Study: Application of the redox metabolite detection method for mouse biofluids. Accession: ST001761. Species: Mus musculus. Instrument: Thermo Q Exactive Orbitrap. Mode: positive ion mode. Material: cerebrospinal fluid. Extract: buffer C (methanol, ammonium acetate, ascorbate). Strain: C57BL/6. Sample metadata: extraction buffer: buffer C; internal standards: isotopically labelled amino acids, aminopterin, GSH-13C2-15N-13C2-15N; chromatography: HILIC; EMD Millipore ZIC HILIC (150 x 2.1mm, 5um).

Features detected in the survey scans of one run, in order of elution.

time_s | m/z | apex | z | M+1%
1179 | 817.718 | 4.2e4 | - | -
1179 | 98.984 | 4.0e4 | - | -
1179 | 519.822 | 4.0e4 | - | -
1179 | 806.728 | 3.5e4 | - | -
1179 | 606.293 | 3.4e4 | - | -
1179 | 615.311 | 2.9e4 | 2 | 119
1179 | 708.311 | 2.8e4 | - | -
1179 | 188.129 | 2.6e4 | - | -
1179 | 136.076 | 2.5e4 | - | -
1179 | 765.740 | 2.5e4 | - | -
1179 | 719.803 | 2.0e4 | - | -
1181 | 342.886 | 6.2e4 | - | -
1181 | 811.802 | 4.7e4 | - | -
1181 | 393.863 | 4.3e4 | - | -
1181 | 274.894 | 3.8e4 | - | -
1181 | 441.296 | 3.0e4 | - | -
1181 | 668.293 | 2.4e4 | - | -
1181 | 761.794 | 2.4e4 | - | -
1181 | 172.097 | 2.2e4 | - | -
1181 | 348.989 | 2.1e4 | - | -
1181 | 170.092 | 1.7e4 | - | -
1181 | 918.268 | 1.7e4 | - | -
1182 | 488.838 | 6.4e4 | - | -
1182 | 769.810 | 6.3e4 | - | -
1182 | 643.837 | 6.1e4 | - | -
1182 | 425.287 | 5.5e4 | - | -
1182 | 466.856 | 4.1e4 | - | -
1182 | 859.708 | 3.3e4 | - | -
1182 | 752.274 | 3.1e4 | - | -
1182 | 943.687 | 3.0e4 | - | -
1182 | 571.849 | 2.8e4 | - | -
1182 | 332.005 | 2.5e4 | - | -
1182 | 959.755 | 2.3e4 | - | -
1182 | 500.329 | 2.1e4 | - | -
1182 | 168.938 | 2.0e4 | - | -
1184 | 784.744 | 7.2e4 | - | -
1184 | 625.800 | 6.5e4 | - | -
1184 | 866.722 | 5.7e4 | - | -
1184 | 700.765 | 5.5e4 | - | -
1184 | 604.794 | 3.8e4 | - | -
1184 | 803.284 | 3.0e4 | - | -
1184 | 126.091 | 2.1e4 | - | -
1184 | 142.086 | 2.1e4 | - | -
1185 | 572.804 | 6.4e4 | - | -
1185 | 917.766 | 5.7e4 | - | -
1185 | 358.918 | 4.5e4 | - | -
1185 | 128.937 | 3.3e4 | - | -
1185 | 699.794 | 2.5e4 | - | -
1185 | 294.227 | 2.0e4 | - | -
1185 | 606.794 | 1.9e4 | - | -
1187 | 853.792 | 5.8e4 | - | -
1187 | 689.773 | 5.6e4 | - | -
1187 | 890.707 | 4.0e4 | - | -
1187 | 884.791 | 3.7e4 | - | -
1187 | 137.096 | 2.6e4 | - | -
1187 | 178.122 | 2.5e4 | - | -
1187 | 730.293 | 2.3e4 | - | -
1188 | 316.188 | 7.1e4 | - | -
1188 | 910.722 | 6.8e4 | - | -
1188 | 215.125 | 3.1e4 | - | -
1188 | 261.120 | 2.8e4 | - | -
1188 | 121.086 | 2.8e4 | - | -
1188 | 173.078 | 2.8e4 | - | -
1188 | 774.743 | 2.8e4 | - | -
1190 | 921.710 | 3.7e4 | - | -
1191 | 762.765 | 7.4e4 | - | -
1191 | 487.841 | 6.8e4 | - | -
1191 | 447.346 | 5.3e4 | - | -
1191 | 464.856 | 3.5e4 | - | -
1191 | 679.769 | 3.1e4 | - | -
1191 | 163.112 | 2.4e4 | - | -
1191 | 112.039 | 2.1e4 | - | -
1191 | 668.780 | 1.6e4 | - | -
1193 | 888.739 | 5.2e4 | - | -
1193 | 814.274 | 2.9e4 | - | -
1193 | 845.274 | 2.1e4 | - | -
1193 | 553.311 | 1.8e4 | - | -
1194 | 895.782 | 3.3e4 | - | -
1194 | 838.716 | 2.5e4 | - | -
1194 | 183.138 | 2.2e4 | - | -
1194 | 633.785 | 2.0e4 | - | -
1194 | 480.821 | 2.0e4 | - | -
1199 | 637.778 | 3.1e4 | - | -
1199 | 613.777 | 2.1e4 | - | -
1199 | 557.245 | 1.9e4 | - | -
1199 | 177.112 | 1.8e4 | - | -
1201 | 690.761 | 3.2e4 | - | -
1201 | 516.815 | 2.4e4 | - | -
1201 | 240.096 | 2.2e4 | - | -
1201 | 398.872 | 2.1e4 | - | -
1201 | 226.180 | 1.7e4 | - | -
1202 | 549.803 | 2.7e4 | - | -
1202 | 684.795 | 2.5e4 | - | -
1202 | 550.815 | 1.9e4 | - | -
1204 | 602.785 | 2.6e4 | - | -
1204 | 622.796 | 2.2e4 | - | -
1204 | 358.880 | 2.2e4 | - | -
1204 | 695.786 | 1.7e4 | - | -
1205 | 676.768 | 3.3e4 | - | -
1205 | 600.813 | 2.9e4 | - | -
1205 | 464.843 | 1.7e4 | - | -
1207 | 129.066 | 5.3e4 | - | -
1207 | 155.081 | 5.2e4 | - | -
1207 | 137.071 | 5.1e4 | - | -
1207 | 608.776 | 4.8e4 | - | -
1207 | 674.747 | 4.8e4 | - | -
1207 | 117.102 | 4.2e4 | - | -
1207 | 137.059 | 3.8e4 | - | -
1207 | 143.118 | 3.4e4 | - | -
1207 | 692.783 | 3.1e4 | - | -
1207 | 454.842 | 3.1e4 | - | -
1207 | 780.711 | 3.0e4 | - | -
1207 | 198.112 | 2.4e4 | - | -
1207 | 155.047 | 2.2e4 | - | -
1207 | 191.128 | 2.1e4 | - | -
1207 | 272.915 | 2.0e4 | - | -
1207 | 478.837 | 1.9e4 | - | -
1207 | 358.854 | 1.3e4 | - | -
1208 | 608.801 | 3.2e4 | - | -
1208 | 714.765 | 2.9e4 | - | -
1208 | 346.894 | 2.3e4 | - | -
1208 | 284.920 | 2.2e4 | - | -
1208 | 87.092 | 2.0e4 | - | -
1208 | 480.820 | 2.0e4 | - | -
1208 | 500.817 | 1.9e4 | - | -
1208 | 502.838 | 1.8e4 | - | -
1210 | 224.912 | 5.7e4 | - | -
1210 | 414.849 | 5.7e4 | - | -
1210 | 418.856 | 4.3e4 | - | -
1210 | 330.876 | 4.1e4 | - | -
1210 | 586.784 | 3.7e4 | - | -
1210 | 252.889 | 3.1e4 | - | -
1210 | 436.840 | 2.9e4 | - | -
1210 | 668.733 | 2.5e4 | - | -
1210 | 630.781 | 2.4e4 | - | -
1210 | 820.726 | 2.3e4 | - | -
1210 | 170.117 | 1.6e4 | - | -
1210 | 127.050 | 1.6e4 | - | -
1210 | 374.866 | 1.3e4 | - | -
1211 | 334.873 | 7.1e4 | - | -
1211 | 440.838 | 4.3e4 | - | -
1211 | 390.830 | 3.5e4 | - | -
1211 | 302.902 | 3.0e4 | - | -
1211 | 524.819 | 2.7e4 | - | -
1211 | 306.902 | 2.6e4 | - | -
1211 | 187.096 | 1.8e4 | - | -
1213 | 478.793 | 5.5e4 | - | -
1213 | 268.901 | 4.5e4 | - | -
1213 | 562.769 | 2.2e4 | - | -
1213 | 428.841 | 1.9e4 | - | -
1213 | 368.874 | 1.8e4 | - | -
1213 | 366.868 | 1.8e4 | - | -
1213 | 328.881 | 1.6e4 | - | -
1213 | 100.039 | 1.5e4 | - | -
1213 | 202.933 | 1.3e4 | - | -
1214 | 412.822 | 7.1e4 | - | -
1214 | 518.786 | 3.9e4 | - | -
1214 | 322.877 | 3.3e4 | - | -
1214 | 252.048 | 2.6e4 | - | -
1214 | 240.930 | 2.5e4 | - | -
1214 | 388.850 | 2.4e4 | - | -
1214 | 500.869 | 2.2e4 | - | -
1214 | 288.195 | 1.9e4 | - | -
1216 | 584.757 | 3.3e4 | - | -
1216 | 120.972 | 1.6e4 | - | -
1217 | 284.867 | 5.5e4 | - | -
1217 | 350.847 | 4.6e4 | - | -
1217 | 430.823 | 3.3e4 | - | -
1217 | 434.830 | 2.4e4 | - | -
1217 | 404.824 | 1.8e4 | - | -
1217 | 203.955 | 1.8e4 | - | -
1217 | 227.200 | 1.6e4 | - | -
1219 | 324.859 | 5.5e4 | - | -
1219 | 494.767 | 3.8e4 | - | -
1219 | 182.009 | 1.8e4 | - | -
1219 | 512.768 | 1.7e4 | - | -
1219 | 126.066 | 1.6e4 | - | -
1220 | 406.804 | 3.0e4 | - | -
1220 | 258.888 | 2.6e4 | - | -
1220 | 251.054 | 2.0e4 | - | -
1220 | 166.086 | 1.8e4 | - | -
1220 | 149.096 | 1.7e4 | - | -
1220 | 210.112 | 1.5e4 | - | -
1223 | 510.741 | 2.4e4 | - | -
1223 | 186.918 | 2.2e4 | - | -
1223 | 256.904 | 2.1e4 | - | -
1223 | 472.785 | 1.9e4 | - | -
1223 | 167.143 | 1.8e4 | - | -
1223 | 225.196 | 1.7e4 | - | -
1223 | 278.883 | 1.7e4 | - | -
1223 | 340.267 | 1.7e4 | - | -
1225 | 388.803 | 7.3e4 | - | -
1225 | 156.945 | 5.3e4 | - | -
1225 | 177.112 | 2.3e4 | - | -
1225 | 446.796 | 2.0e4 | - | -
1225 | 398.817 | 2.0e4 | - | -
1225 | 116.016 | 1.9e4 | - | -
1225 | 288.888 | 1.5e4 | - | -
1225 | 616.704 | 1.3e4 | - | -
1226 | 298.813 | 5.4e4 | - | -
